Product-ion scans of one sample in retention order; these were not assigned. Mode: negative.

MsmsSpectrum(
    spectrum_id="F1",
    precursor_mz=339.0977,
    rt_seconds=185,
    mz=[176.0741, 130.0843, 176.0667, 303.1357, 41.9944, 59.0117, 91.0530, 128.1062, 135.0411, 162.0529, 174.0569, 180.0698, 193.1023, 211.1408, 223.9516, 224.0714, 261.1255, 266.1126, 266.1287, 269.1123],
    rel=[100, 67, 67, 67, 33, 33, 33, 33, 33, 33, 33, 33, 33, 33, 33, 33, 33, 33, 33, 33]
)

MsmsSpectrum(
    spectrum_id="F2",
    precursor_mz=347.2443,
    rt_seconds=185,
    mz=[347.2455, 211.1449, 339.1888, 215.1265, 224.0651, 284.9155, 328.9088, 329.2197, 329.2350],
    rel=[100, 67, 67, 33, 33, 33, 33, 33, 33]
)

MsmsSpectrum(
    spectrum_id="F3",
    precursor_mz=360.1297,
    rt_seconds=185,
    mz=[298.0757, 314.0803, 72.9944, 152.0417, 158.0621, 94.9294, 124.0452, 136.0439, 149.0265, 151.0350, 157.0761, 213.0500, 224.0946, 254.0870, 270.1021, 273.0847, 286.0764, 289.0526, 289.0669, 297.0722, 300.0634, 347.2377],
    rel=[100, 100, 67, 67, 67, 33, 33, 33, 33, 33, 33, 33, 33, 33, 33, 33, 33, 33, 33, 33, 33, 33]
)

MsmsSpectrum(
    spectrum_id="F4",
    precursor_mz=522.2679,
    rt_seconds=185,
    mz=[464.3226, 279.2305, 522.2672, 462.2871, 476.2674, 144.9703, 252.9750, 279.2633, 442.2314],
    rel=[100, 35, 35, 23, 23, 12, 12, 12, 12]
)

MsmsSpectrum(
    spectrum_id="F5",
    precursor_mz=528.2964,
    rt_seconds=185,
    mz=[253.2142, 303.2311, 327.2316, 283.2411, 478.3027, 224.0693, 331.2625, 331.2702, 229.1990, 524.2793, 528.3023, 259.2420, 331.2523, 196.0305, 196.0482, 214.0418, 242.0857, 304.2327, 464.3014, 464.3347, 478.2597],
    rel=[100, 48, 46, 31, 30, 14, 14, 14, 11, 11, 11, 8, 8, 5, 5, 5, 5, 5, 5, 5, 5]
)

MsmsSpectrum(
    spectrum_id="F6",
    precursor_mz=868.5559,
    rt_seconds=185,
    mz=[868.5651, 832.5662, 832.5986, 281.2463, 506.3157, 530.3033, 530.3228, 281.2699, 303.2238, 305.2506, 528.3023, 528.3281, 833.5557, 92.9276, 242.0791, 283.2340, 303.2458, 305.2335, 478.2781, 478.2996, 507.3280, 652.4996],
    rel=[100, 33, 18, 15, 15, 11, 11, 7, 7, 7, 7, 7, 7, 4, 4, 4, 4, 4, 4, 4, 4, 4]
)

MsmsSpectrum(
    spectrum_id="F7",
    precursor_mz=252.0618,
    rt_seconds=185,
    mz=[79.9575, 137.0487, 164.0517, 175.0613, 197.9513, 198.9510],
    rel=[100, 100, 100, 100, 100, 100]
)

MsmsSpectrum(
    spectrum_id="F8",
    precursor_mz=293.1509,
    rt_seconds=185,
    mz=[41.9989],
    rel=[100]
)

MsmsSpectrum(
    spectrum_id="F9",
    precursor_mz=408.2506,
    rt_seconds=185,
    mz=[196.0344, 59.0128, 78.9580, 130.0859, 140.0057, 142.9673, 169.1260, 185.1184, 196.0521, 250.0758],
    rel=[100, 33, 33, 33, 33, 33, 33, 33, 33, 33]
)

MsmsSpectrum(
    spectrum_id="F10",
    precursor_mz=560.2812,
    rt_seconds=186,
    mz=[508.3381, 283.2647, 462.2901, 303.2286, 500.2759, 462.3233, 510.3391, 224.0714, 282.2487, 284.2683, 285.2690, 295.2513, 305.2408, 509.3270],
    rel=[100, 21, 15, 12, 12, 9, 9, 6, 6, 6, 6, 6, 6, 6]
)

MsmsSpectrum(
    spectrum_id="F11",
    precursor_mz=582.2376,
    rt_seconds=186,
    mz=[508.3349, 283.2600, 327.2392, 281.2463, 524.2697, 283.2907, 303.2213, 305.2384, 305.2531, 462.2992, 510.3391, 530.3163, 532.3503, 152.9962, 214.0397, 282.2487, 307.2547, 327.2087, 437.2752, 437.3046, 506.3062, 506.3252],
    rel=[100, 46, 46, 28, 28, 18, 18, 18, 18, 18, 18, 18, 18, 9, 9, 9, 9, 9, 9, 9, 9, 9]
)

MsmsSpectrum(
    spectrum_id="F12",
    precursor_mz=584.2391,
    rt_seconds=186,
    mz=[532.3276, 327.2239, 524.2568, 534.3525, 309.2802, 327.2417, 329.2452, 387.1869, 506.3126, 508.3159, 508.3349, 283.2364, 283.2553, 329.2605, 526.2695, 526.2953, 530.3163, 566.2803, 582.2134],
    rel=[100, 75, 75, 75, 50, 50, 50, 50, 50, 50, 50, 25, 25, 25, 25, 25, 25, 25, 25]
)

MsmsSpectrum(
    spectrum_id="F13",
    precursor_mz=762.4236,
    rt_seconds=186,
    mz=[762.4193, 92.9303, 240.7910, 307.2572, 387.1814, 388.1912, 524.2632, 526.2856, 534.3461, 584.2360, 688.5543, 760.0002],
    rel=[100, 7, 7, 7, 7, 7, 7, 7, 7, 7, 7, 7]
)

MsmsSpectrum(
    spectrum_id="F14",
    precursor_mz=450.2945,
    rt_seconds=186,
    mz=[450.2934, 253.2209, 196.0442, 171.0061, 152.9962, 253.2612, 140.0157, 254.2124, 309.2530, 78.9580, 140.0024, 266.1974, 296.0607, 297.2563, 309.2357, 327.2570, 389.2329],
    rel=[100, 69, 53, 34, 26, 26, 17, 17, 17, 9, 9, 9, 9, 9, 9, 9, 9]
)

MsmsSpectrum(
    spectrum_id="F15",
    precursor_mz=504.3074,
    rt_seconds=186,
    mz=[279.2328, 303.2286, 224.0651, 227.2016, 307.2621, 452.2754, 462.2932, 168.0441, 214.0480, 242.0770, 500.2633],
    rel=[100, 58, 10, 10, 8, 8, 8, 5, 5, 5, 5]
)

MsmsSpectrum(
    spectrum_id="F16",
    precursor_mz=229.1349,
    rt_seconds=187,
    mz=[91.0557, 78.9617, 86.0266, 87.0068, 94.9267],
    rel=[100, 50, 50, 50, 50]
)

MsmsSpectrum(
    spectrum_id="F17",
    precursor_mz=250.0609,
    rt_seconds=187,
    mz=[82.0403, 42.0007, 218.1170, 220.1429],
    rel=[100, 33, 33, 33]
)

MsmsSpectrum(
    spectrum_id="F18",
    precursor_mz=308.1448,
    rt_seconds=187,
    mz=[98.0223, 42.0007, 91.0624, 92.0560, 125.0316, 138.0722, 230.1295],
    rel=[100, 50, 25, 25, 25, 25, 25]
)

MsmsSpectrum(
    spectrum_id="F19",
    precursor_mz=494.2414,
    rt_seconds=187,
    mz=[281.2440, 436.2768, 196.0344, 253.2164, 269.2507, 282.2487, 478.2874, 494.2380, 140.0124, 224.0778, 343.1026, 375.2503, 437.2811],
    rel=[100, 84, 19, 16, 15, 8, 8, 8, 4, 4, 4, 4, 4]
)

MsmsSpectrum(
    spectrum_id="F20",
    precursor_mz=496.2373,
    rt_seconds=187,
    mz=[436.2739, 269.2530, 196.0383, 281.2558, 438.2925, 239.2388, 253.2187, 269.2391, 281.2393, 375.2204, 437.2841, 459.1625, 494.2286, 494.3473, 494.3661],
    rel=[100, 14, 11, 11, 8, 6, 6, 6, 6, 6, 6, 6, 6, 6, 6]
)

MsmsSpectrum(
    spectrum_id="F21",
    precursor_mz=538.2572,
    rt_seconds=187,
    mz=[281.2440, 478.2966, 480.3023, 283.2553, 538.2607, 536.2577, 196.0324, 214.0418, 255.2261, 282.2511, 339.1423, 341.2052, 462.2932, 536.2284],
    rel=[100, 53, 46, 25, 25, 12, 6, 6, 6, 6, 6, 6, 6, 6]
)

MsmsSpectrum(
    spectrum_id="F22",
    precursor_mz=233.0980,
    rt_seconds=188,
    mz=[83.0501, 81.0354, 61.0332, 91.0543, 196.9030, 42.0007, 114.0289, 214.9102],
    rel=[100, 60, 40, 40, 40, 20, 20, 20]
)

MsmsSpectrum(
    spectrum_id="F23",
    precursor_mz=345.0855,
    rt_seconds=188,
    mz=[229.1352, 98.0264, 115.0500, 233.0956, 43.0010, 59.0117, 91.0516, 94.9212, 233.0827, 282.9527],
    rel=[100, 80, 40, 40, 20, 20, 20, 20, 20, 20]
)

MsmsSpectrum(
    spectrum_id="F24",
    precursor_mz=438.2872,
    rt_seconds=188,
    mz=[438.2925, 140.0090, 196.0305, 196.0423, 78.9592, 197.0390, 198.0364, 229.1309, 240.2375, 142.0130, 159.9651, 240.2527],
    rel=[100, 54, 54, 54, 36, 36, 36, 36, 36, 18, 18, 18]
)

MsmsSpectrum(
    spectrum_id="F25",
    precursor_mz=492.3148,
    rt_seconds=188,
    mz=[267.2324, 438.2837, 224.0757, 295.2610, 403.2511, 140.9783, 141.0151, 168.0332, 196.0324, 197.9632, 199.9610, 242.0791, 242.0901, 268.2302, 295.2803, 329.0464, 331.0861, 419.1123, 448.1401, 455.1457],
    rel=[100, 21, 10, 10, 10, 5, 5, 5, 5, 5, 5, 5, 5, 5, 5, 5, 5, 5, 5, 5]
)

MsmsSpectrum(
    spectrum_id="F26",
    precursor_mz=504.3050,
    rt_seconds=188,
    mz=[279.2305, 504.3068, 227.2037, 492.3405, 224.0693, 267.2301, 307.2646, 295.2586, 493.3450],
    rel=[100, 22, 17, 17, 14, 14, 14, 7, 7]
)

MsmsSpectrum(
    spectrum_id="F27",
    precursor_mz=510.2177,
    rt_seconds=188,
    mz=[279.2305, 436.2768, 227.1973, 255.2350, 452.2634, 78.9605, 224.0672, 253.2164, 267.2301, 307.2596, 307.2769, 452.2963, 491.8698, 492.3280, 504.2910],
    rel=[100, 79, 22, 22, 22, 11, 11, 11, 11, 11, 11, 11, 11, 11, 11]
)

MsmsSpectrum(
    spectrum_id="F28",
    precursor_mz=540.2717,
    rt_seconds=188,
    mz=[255.2283, 283.2647, 384.1763, 436.2797, 279.2258, 480.3084, 241.2142, 466.2928],
    rel=[100, 100, 100, 100, 67, 67, 33, 33]
)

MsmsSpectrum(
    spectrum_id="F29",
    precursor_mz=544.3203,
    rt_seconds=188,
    mz=[494.3411, 494.3254, 492.3311, 492.2969, 267.2163, 269.2345, 269.2576, 480.3023, 268.2302, 310.1432, 354.0101, 436.2915, 480.2807, 500.2005, 506.2209, 540.2478],
    rel=[100, 60, 47, 28, 19, 19, 19, 19, 9, 9, 9, 9, 9, 9, 9, 9]
)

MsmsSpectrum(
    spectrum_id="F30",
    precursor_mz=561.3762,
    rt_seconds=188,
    mz=[561.3790, 494.3661, 494.3161, 492.3405, 494.3848, 525.3706, 75.0045, 267.2278, 269.2322, 492.2875, 493.3450, 495.3632, 501.2664, 509.3365, 518.1554, 544.2725],
    rel=[100, 37, 28, 19, 19, 19, 9, 9, 9, 9, 9, 9, 9, 9, 9, 9]
)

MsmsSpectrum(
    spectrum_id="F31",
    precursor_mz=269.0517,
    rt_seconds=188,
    mz=[233.0248, 92.9276, 94.9294, 233.0162, 207.0224],
    rel=[100, 67, 67, 67, 33]
)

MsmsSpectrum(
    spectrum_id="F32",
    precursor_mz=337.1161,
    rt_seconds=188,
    mz=[181.0479, 163.0418, 135.0443, 118.0413, 119.0511, 155.0662, 163.0311, 111.0685, 123.0052, 162.0243, 233.0269, 244.0200],
    rel=[100, 42, 31, 21, 21, 21, 21, 10, 10, 10, 10, 10]
)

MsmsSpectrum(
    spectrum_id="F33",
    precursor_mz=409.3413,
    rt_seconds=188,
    mz=[409.3377, 145.1006, 145.0904, 181.0460, 181.0535, 80.9658, 118.0474, 140.9783, 146.1009, 337.1991],
    rel=[100, 50, 33, 33, 33, 17, 17, 17, 17, 17]
)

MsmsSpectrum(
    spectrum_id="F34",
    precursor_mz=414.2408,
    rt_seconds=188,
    mz=[336.2683, 380.2562, 409.3348, 268.9902, 134.0468, 145.0887, 318.2502, 319.2336],
    rel=[100, 100, 100, 67, 33, 33, 33, 33]
)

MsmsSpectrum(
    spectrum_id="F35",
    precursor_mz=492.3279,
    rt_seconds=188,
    mz=[255.2306, 480.3084, 267.2278, 283.2600, 224.0672],
    rel=[100, 13, 12, 11, 7]
)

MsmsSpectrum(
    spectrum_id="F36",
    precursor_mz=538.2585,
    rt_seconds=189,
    mz=[480.3054, 255.2306, 482.3338, 281.2440, 283.2624, 478.2812, 482.2998, 481.2913, 481.3221],
    rel=[100, 67, 9, 7, 7, 7, 7, 5, 5]
)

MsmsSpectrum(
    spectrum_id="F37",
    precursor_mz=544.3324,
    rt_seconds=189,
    mz=[492.3374, 494.3598, 267.2324, 269.2437, 301.9772, 493.3668, 494.3067, 195.9695, 224.0651, 268.2371, 403.2567, 405.2768, 480.2899, 482.2937, 492.2750, 544.3348],
    rel=[100, 67, 17, 13, 8, 8, 8, 4, 4, 4, 4, 4, 4, 4, 4, 4]
)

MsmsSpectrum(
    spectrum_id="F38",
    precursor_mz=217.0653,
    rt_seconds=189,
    mz=[74.0233, 59.0085, 74.0282, 144.0414],
    rel=[100, 25, 25, 25]
)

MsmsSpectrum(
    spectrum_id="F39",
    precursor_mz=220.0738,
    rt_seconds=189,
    mz=[79.9575, 46.9967, 80.9697, 43.0204, 64.9721, 71.0165],
    rel=[100, 38, 7, 5, 5, 5]
)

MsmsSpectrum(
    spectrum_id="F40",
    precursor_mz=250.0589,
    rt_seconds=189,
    mz=[82.0416, 220.0952, 79.9588],
    rel=[100, 100, 67]
)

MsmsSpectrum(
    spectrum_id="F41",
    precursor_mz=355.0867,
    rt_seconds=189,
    mz=[187.0123, 42.9992, 83.0489, 165.0179, 186.9988, 275.0529, 70.9466, 87.9742, 120.9769, 250.1404, 336.9956],
    rel=[100, 67, 67, 67, 67, 67, 33, 33, 33, 33, 33]
)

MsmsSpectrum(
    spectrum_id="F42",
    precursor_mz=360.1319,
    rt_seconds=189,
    mz=[158.0552, 157.0710, 273.0966, 72.9873, 72.9969, 92.9277, 148.0368, 150.0284, 151.0404, 152.0453, 187.0027, 254.0872],
    rel=[100, 67, 67, 33, 33, 33, 33, 33, 33, 33, 33, 33]
)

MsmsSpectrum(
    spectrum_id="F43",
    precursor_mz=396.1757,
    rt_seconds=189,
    mz=[157.0763, 171.0908, 224.0653],
    rel=[100, 100, 100]
)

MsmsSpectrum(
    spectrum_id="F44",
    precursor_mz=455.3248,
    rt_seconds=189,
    mz=[455.3259, 145.1007, 224.9517],
    rel=[100, 67, 33]
)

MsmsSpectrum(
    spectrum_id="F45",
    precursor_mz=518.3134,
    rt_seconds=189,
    mz=[279.2331, 241.2165, 466.2931, 321.2757, 468.3100, 468.3465, 142.9725, 197.9713, 250.9745, 251.1905, 466.3508, 477.3540, 500.9051],
    rel=[100, 75, 75, 50, 50, 50, 25, 25, 25, 25, 25, 25, 25]
)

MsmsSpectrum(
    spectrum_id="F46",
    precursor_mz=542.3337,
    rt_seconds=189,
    mz=[492.3378, 267.2303, 466.3417, 279.2237, 241.2034, 299.1540, 354.9893, 466.2871, 466.3083, 493.3298],
    rel=[100, 23, 18, 9, 5, 5, 5, 5, 5, 5]
)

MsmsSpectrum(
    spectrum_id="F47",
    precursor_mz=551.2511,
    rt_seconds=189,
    mz=[492.3440, 507.2208, 478.2970, 551.2546, 187.1007, 267.2280, 189.0624, 189.0759, 450.2043, 466.2992, 466.3204, 478.2785, 489.2498, 493.3267, 508.2213],
    rel=[100, 90, 27, 27, 18, 18, 9, 9, 9, 9, 9, 9, 9, 9, 9]
)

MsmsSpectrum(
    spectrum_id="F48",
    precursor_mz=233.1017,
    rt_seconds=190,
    mz=[83.0489, 81.0342, 59.0128, 74.0221],
    rel=[100, 54, 13, 13]
)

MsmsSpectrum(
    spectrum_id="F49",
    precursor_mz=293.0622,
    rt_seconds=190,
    mz=[83.0489, 125.0458, 81.0354, 96.9568, 233.1472],
    rel=[100, 100, 50, 50, 50]
)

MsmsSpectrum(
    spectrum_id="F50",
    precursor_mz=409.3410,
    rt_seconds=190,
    mz=[409.3380, 145.1041, 142.9658, 148.0539],
    rel=[100, 16, 5, 5]
)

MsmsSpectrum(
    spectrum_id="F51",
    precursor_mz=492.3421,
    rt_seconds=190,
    mz=[492.3440, 255.2308, 227.1996, 168.0370, 255.2555, 403.2458, 78.9593, 256.2442, 267.2188, 285.0628, 295.2395, 295.2661, 452.2698, 456.2799, 474.0197],
    rel=[100, 69, 37, 18, 18, 18, 9, 9, 9, 9, 9, 9, 9, 9, 9]
)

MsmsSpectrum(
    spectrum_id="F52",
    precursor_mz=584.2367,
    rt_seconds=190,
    mz=[478.2970, 253.2144, 524.2637, 327.2293, 331.2526, 526.2893, 196.0346, 283.2366, 329.2302, 329.2404, 479.2870, 479.2993, 524.2927, 528.2930, 224.0695, 242.0750, 254.2104, 255.2353, 255.9766, 525.2648],
    rel=[100, 93, 29, 18, 18, 18, 12, 12, 12, 12, 12, 12, 12, 12, 6, 6, 6, 6, 6, 6]
)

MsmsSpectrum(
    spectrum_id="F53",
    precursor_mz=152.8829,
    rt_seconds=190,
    mz=[94.9199],
    rel=[100]
)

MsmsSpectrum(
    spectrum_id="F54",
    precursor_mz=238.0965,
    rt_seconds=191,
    mz=[220.0993, 79.9601, 176.8938, 80.9646, 88.0401, 116.9251, 180.0229, 194.9010],
    rel=[100, 61, 45, 15, 15, 15, 15, 15]
)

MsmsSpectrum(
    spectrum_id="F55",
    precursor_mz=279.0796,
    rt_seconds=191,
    mz=[74.0246, 144.8655, 146.8698, 224.9496, 116.0455, 132.0825, 221.1011],
    rel=[100, 67, 67, 67, 33, 33, 33]
)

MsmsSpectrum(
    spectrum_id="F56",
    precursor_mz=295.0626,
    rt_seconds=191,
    mz=[125.0505, 130.0876, 233.0314, 74.0246, 114.0950, 142.0834, 143.0834, 186.0776, 233.1279],
    rel=[100, 100, 100, 50, 50, 50, 50, 50, 50]
)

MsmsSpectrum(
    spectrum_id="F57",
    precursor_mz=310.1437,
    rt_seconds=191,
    mz=[178.0694, 41.9971, 42.9974, 81.0342, 125.0333, 147.0282, 163.9853, 224.0590, 266.0808],
    rel=[100, 33, 33, 33, 33, 33, 33, 33, 33]
)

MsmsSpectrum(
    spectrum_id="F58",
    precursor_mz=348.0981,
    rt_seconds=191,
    mz=[263.0889, 150.0387, 178.0731, 236.0678, 262.0734, 277.0888, 312.0916],
    rel=[100, 50, 50, 50, 50, 50, 50]
)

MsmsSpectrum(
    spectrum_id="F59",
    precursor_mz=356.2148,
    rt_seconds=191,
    mz=[148.0437, 149.0455, 46.9957, 89.9689, 321.0995, 41.9999, 42.9992, 70.9454, 87.9716, 98.0585, 122.0348, 130.0828, 146.0671, 149.0524, 187.0853, 193.9782, 197.9733, 198.0622, 212.0689, 262.0757, 270.2040, 295.0609],
    rel=[100, 100, 67, 67, 67, 33, 33, 33, 33, 33, 33, 33, 33, 33, 33, 33, 33, 33, 33, 33, 33, 33]
)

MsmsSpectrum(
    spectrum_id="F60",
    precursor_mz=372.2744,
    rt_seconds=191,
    mz=[59.0129],
    rel=[100]
)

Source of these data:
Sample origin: Homo sapiens
MS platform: ABI Sciex 6600 TripleTOF
This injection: material: Cultured cells; genotype: wild type; strain: PLC/PRF/5 (PLC) hepatocellular carcinoma cell line; chromatography: HILIC; ACQUITY UPLC BEH Amide (100 x 2.1mm,1.7um)
Data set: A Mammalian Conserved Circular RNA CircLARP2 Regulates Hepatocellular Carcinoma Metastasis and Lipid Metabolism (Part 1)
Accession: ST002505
